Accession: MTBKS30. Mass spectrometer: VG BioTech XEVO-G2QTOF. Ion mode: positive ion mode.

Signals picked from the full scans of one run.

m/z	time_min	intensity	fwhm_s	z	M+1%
159.968	0.07	3.3e2	1	-	-
139.962	0.07	2.0e2	3	-	-
149.928	0.11	1.4e2	2	-	-
117.929	0.11	1.2e2	2	-	-
182.990	0.12	2.4e2	2	-	-
153.126	0.12	1.5e2	2	-	-
159.962	0.13	2.7e2	2	-	-
118.943	0.13	2.6e2	2	-	-
163.940	0.13	2.0e2	3	-	-
154.967	0.13	1.5e2	1	-	-
128.946	0.14	3.5e2	2	-	-
182.960	0.14	1.5e2	1	-	-
184.986	0.14	2.3e2	2	-	-
139.962	0.15	1.9e2	10	-	-
96.962	0.16	1.2e2	2	-	-
172.957	0.16	1.2e2	3	-	-
161.971	0.17	1.6e2	5	-	-
147.929	0.17	1.5e2	3	-	-
149.931	0.20	1.2e2	7	-	-
163.940	0.21	3.5e2	9	-	-
182.984	0.21	4.7e2	7	-	-
156.965	0.22	2.0e2	3	-	-
171.993	0.22	1.2e2	2	-	-
97.969	0.22	2.3e2	2	-	-
182.961	0.23	2.2e2	2	-	-
145.955	0.23	1.3e2	6	-	-
96.959	0.24	1.8e2	3	-	-
113.962	0.25	3.3e2	3	-	-
118.944	0.25	2.2e2	5	-	-
142.958	0.27	2.0e2	7	-	-
159.965	0.28	3.4e2	2	-	-
184.984	0.28	1.9e2	9	-	-
156.962	0.28	1.8e2	3	-	-
135.942	0.29	3.0e2	3	-	-
117.935	0.30	3.3e2	2	-	-
159.959	0.30	1.5e2	2	-	-
146.940	0.30	1.4e2	2	-	-
171.991	0.30	1.3e2	5	-	-
142.963	0.31	2.1e2	2	-	-
184.982	0.31	2.8e2	4	-	-
145.929	0.31	2.3e2	6	-	-
163.941	0.36	1.7e2	5	-	-
96.964	0.37	1.2e2	4	-	-
182.984	0.37	4.6e2	13	-	-
118.944	0.37	2.3e2	5	-	-
156.968	0.38	1.8e2	2	-	-
96.961	0.38	1.7e2	3	-	-
182.960	0.38	1.3e2	6	-	-
117.933	0.39	1.4e2	2	-	-
107.952	0.39	1.1e2	2	-	-
145.933	0.40	1.4e2	5	-	-
139.962	0.40	2.1e2	3	-	-
128.970	0.40	1.6e2	6	-	-
140.996	0.40	1.2e2	4	-	-
113.969	0.41	1.7e2	2	-	-
118.941	0.42	2.2e2	6	-	-
171.994	0.43	1.3e2	3	-	-
142.959	0.43	2.4e2	4	-	-
184.986	0.44	1.9e2	9	-	-
153.128	0.44	1.2e2	5	-	-
163.939	0.45	2.6e2	6	-	-
156.965	0.45	1.5e2	2	-	-
96.958	0.45	1.4e2	5	-	-
182.965	0.46	1.2e2	4	-	-
186.981	0.47	1.6e2	1	-	-
149.931	0.47	1.3e2	4	-	-
171.148	0.47	1.4e2	3	-	-
128.971	0.51	1.2e2	3	-	-
143.960	0.51	2.5e2	14	-	-
159.968	0.51	2.1e2	2	-	-
146.935	0.51	1.2e2	3	-	-
169.975	0.52	1.2e2	6	-	-
163.933	0.52	1.4e2	2	-	-
142.960	0.53	2.1e2	2	-	-
156.966	0.53	1.8e2	2	-	-
157.999	0.53	1.2e2	6	-	-
182.960	0.54	1.3e2	2	-	-
139.965	0.55	1.4e2	5	-	-
146.937	0.55	1.2e2	3	-	-
117.935	0.55	2.4e2	7	-	-
184.984	0.55	2.3e2	8	-	-
107.950	0.55	1.4e2	3	-	-
118.942	0.56	2.7e2	3	-	-
97.971	0.57	1.8e2	3	-	-
159.965	0.58	2.0e2	2	-	-
139.959	0.58	1.4e2	3	-	-
97.967	0.58	1.3e2	3	-	-
163.944	0.59	1.9e2	2	-	-
184.988	0.59	2.4e2	3	-	-
161.969	0.60	1.3e2	4	-	-
182.987	0.60	3.1e2	4	-	-
145.927	0.60	2.0e2	4	-	-
159.962	0.60	1.7e2	3	-	-
96.960	0.61	1.6e2	4	-	-
154.968	0.61	1.2e2	7	-	-
159.971	0.62	2.7e2	4	-	-
156.966	0.63	2.6e2	3	-	-
182.960	0.65	2.2e2	3	-	-
139.964	0.65	2.1e2	3	-	-
113.963	0.66	3.3e2	12	-	-
